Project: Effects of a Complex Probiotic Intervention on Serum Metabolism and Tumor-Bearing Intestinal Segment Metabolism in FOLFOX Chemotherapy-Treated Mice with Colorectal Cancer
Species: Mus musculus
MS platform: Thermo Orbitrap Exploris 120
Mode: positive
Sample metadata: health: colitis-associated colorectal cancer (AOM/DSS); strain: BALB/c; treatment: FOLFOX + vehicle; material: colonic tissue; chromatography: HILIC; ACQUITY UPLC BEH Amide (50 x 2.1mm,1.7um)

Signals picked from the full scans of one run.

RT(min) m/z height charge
2.77 184.046 7.9e5 -
2.77 145.108 7.1e5 -
2.77 173.140 5.7e5 -
2.77 89.071 3.7e5 -
2.77 359.240 2.8e5 -
2.77 171.113 2.4e5 -
2.78 175.119 3.0e6 -
2.78 99.092 2.6e6 1
2.78 168.090 2.4e6 -
2.78 303.145 2.0e6 1
2.78 205.118 1.7e6 -
2.78 189.018 1.3e6 -
2.78 246.022 1.2e6 -
2.78 145.133 1.1e6 -
2.78 331.234 8.7e5 -
2.78 525.102 8.0e5 -
2.78 142.134 7.9e5 -
2.78 112.050 7.4e5 -
2.78 136.062 5.0e5 -
2.78 122.081 4.5e5 -
2.78 131.094 4.2e5 -
2.78 207.028 3.6e5 -
2.78 111.055 3.3e5 -
2.78 88.087 3.2e5 -
2.78 125.107 3.1e5 -
2.80 395.024 1.7e6 -
2.80 171.076 1.4e6 -
2.80 342.156 6.1e5 1
2.80 117.102 4.2e5 -
2.80 708.561 4.1e5 -
2.80 389.251 3.1e5 -
2.80 330.060 3.0e5 -
2.80 237.098 2.8e5 -
2.80 461.254 2.5e5 -
2.81 246.133 3.1e6 1
2.81 699.574 7.1e5 -
2.81 520.039 5.4e5 1
2.81 637.066 5.1e5 2
2.81 1144.664 4.7e5 2
2.81 1019.650 4.6e5 -
2.81 707.562 4.6e5 -
2.81 645.054 4.3e5 1
2.81 638.064 4.0e5 -
2.81 763.078 3.4e5 -
2.81 825.587 3.2e5 -
2.81 770.069 3.0e5 -
2.81 1023.100 2.5e5 -
2.81 157.097 2.4e5 -
2.82 246.145 3.1e6 1
2.82 228.109 2.9e6 1
2.82 768.121 2.5e6 1
2.82 697.101 2.5e6 1
2.82 893.136 2.3e6 1
2.82 830.628 1.7e6 2
2.82 148.004 1.6e6 -
2.82 1143.166 1.6e6 1
2.82 127.021 1.5e6 -
2.82 822.115 1.5e6 2
2.82 108.011 1.5e6 -
2.82 884.623 1.4e6 1
2.82 955.643 1.1e6 2
2.82 1080.658 8.4e5 1
2.82 127.019 8.1e5 -
2.82 1009.637 7.9e5 1
2.82 643.107 7.9e5 -
2.82 697.602 7.7e5 1
2.82 163.978 7.6e5 -
2.82 768.622 7.1e5 1
2.82 393.078 6.7e5 -
2.82 893.636 6.7e5 1
2.82 630.073 6.5e5 -
2.82 688.588 6.3e5 1
2.82 947.130 6.2e5 1
2.82 705.616 5.3e5 -
2.82 886.122 5.3e5 2
2.82 885.124 5.2e5 -
2.82 1081.159 5.2e5 2
2.82 813.602 4.8e5 1
2.82 703.574 4.7e5 1
2.82 505.057 4.4e5 -
2.82 1018.651 4.3e5 -
2.82 762.080 3.9e5 -
2.82 1143.666 3.7e5 -
2.82 1010.138 3.6e5 2
2.82 948.629 3.4e5 2
2.82 83.455 3.3e5 -
2.83 168.044 2.7e6 -
2.83 322.106 8.7e5 -
2.83 201.087 6.2e5 -
2.83 243.134 5.5e5 -
2.83 190.082 4.6e5 -
2.83 300.192 3.7e5 -
2.83 824.585 2.9e5 -
2.84 274.165 3.3e6 1
2.84 207.080 1.8e6 -
2.84 304.198 1.2e6 -
2.84 270.010 8.7e5 -
2.84 457.532 5.9e5 -
2.84 582.546 5.5e5 -
2.84 700.573 5.0e5 -
2.84 116.082 4.6e5 -
2.84 332.517 3.5e5 -
2.84 700.073 3.3e5 -
2.84 183.043 3.3e5 -
2.84 626.314 3.1e5 -
2.85 387.036 3.1e6 2
2.85 127.123 2.9e6 1
2.85 398.203 2.5e6 1
2.85 294.090 1.9e6 -
2.85 230.044 1.2e6 -
2.85 314.032 1.1e6 1
2.85 84.081 1.1e6 -
2.85 574.558 7.5e5 2
2.85 171.149 6.8e5 -
2.85 396.023 5.4e5 -
2.85 575.556 5.2e5 1
2.85 395.525 4.0e5 -
2.85 512.051 3.9e5 2
2.85 513.299 3.7e5 -
2.85 152.070 2.7e5 -
2.85 914.061 2.5e5 -
2.86 413.997 1.8e6 1
2.86 773.076 1.8e6 1
2.86 523.048 1.6e6 -
2.86 398.020 1.5e6 1
2.86 388.034 1.3e6 2
2.86 743.159 1.2e6 1
2.86 330.010 1.2e6 -
2.86 276.101 1.1e6 -
2.86 325.162 9.7e5 -
2.86 539.021 7.9e5 -
2.86 148.097 7.3e5 -
2.86 868.173 5.9e5 -
2.86 286.176 5.7e5 -
2.86 199.999 5.4e5 -
2.86 273.006 5.2e5 -
2.86 789.047 4.3e5 -
2.86 898.084 3.7e5 1
2.86 361.244 3.1e5 -
2.86 585.551 2.6e5 -
2.86 710.564 2.5e5 1
2.87 618.145 1.6e6 1
2.87 288.983 7.7e5 -
2.87 253.067 3.6e5 -
2.87 649.054 3.3e5 -
2.87 143.118 3.2e5 -
2.87 234.027 2.9e5 -
2.87 402.048 2.8e5 -
2.87 656.043 2.8e5 1
2.87 314.137 2.6e5 -
2.88 204.995 1.6e6 -
2.88 398.033 1.5e6 -
2.88 265.070 1.2e6 1
2.88 219.097 9.0e5 -
2.88 241.079 6.2e5 -
2.88 200.077 5.5e5 -
2.88 241.103 4.3e5 -
2.88 390.085 3.7e5 -
2.90 124.024 1.6e6 -
2.90 233.113 9.3e5 -
2.90 200.023 7.5e5 -
2.90 264.101 6.5e5 -
2.90 184.045 6.3e5 -
2.90 147.113 4.3e5 -
2.90 310.965 3.1e5 -
2.90 313.162 2.6e5 -
2.90 101.071 2.6e5 -
2.91 131.101 2.0e6 -
2.91 278.117 1.3e6 -
2.91 242.150 1.0e6 -
2.91 557.125 8.6e5 -
2.91 89.107 5.6e5 -
2.91 156.149 4.3e5 -
2.91 263.074 3.7e5 -
2.91 420.018 3.1e5 -
2.91 130.104 2.9e5 -
2.92 188.176 2.6e6 1
2.92 146.165 2.5e6 1
2.92 162.112 2.2e6 -
2.92 119.118 2.0e6 -
2.92 136.076 2.0e6 -
2.92 106.086 1.9e6 -
2.92 310.140 1.8e6 -
2.92 129.113 1.8e6 -
2.92 83.060 1.6e6 -
2.92 232.154 1.5e6 -
2.92 74.096 1.3e6 -
2.92 147.044 1.2e6 -
2.92 316.187 1.1e6 -
2.92 329.065 9.9e5 -
2.92 160.097 9.1e5 -
2.92 307.096 8.2e5 -
2.92 123.044 7.3e5 -
2.92 371.265 6.3e5 1
2.92 97.076 5.5e5 -
2.92 119.049 5.5e5 -
2.92 223.031 5.0e5 -
2.92 332.122 4.9e5 -
2.92 212.103 4.5e5 -
2.92 192.123 4.3e5 -
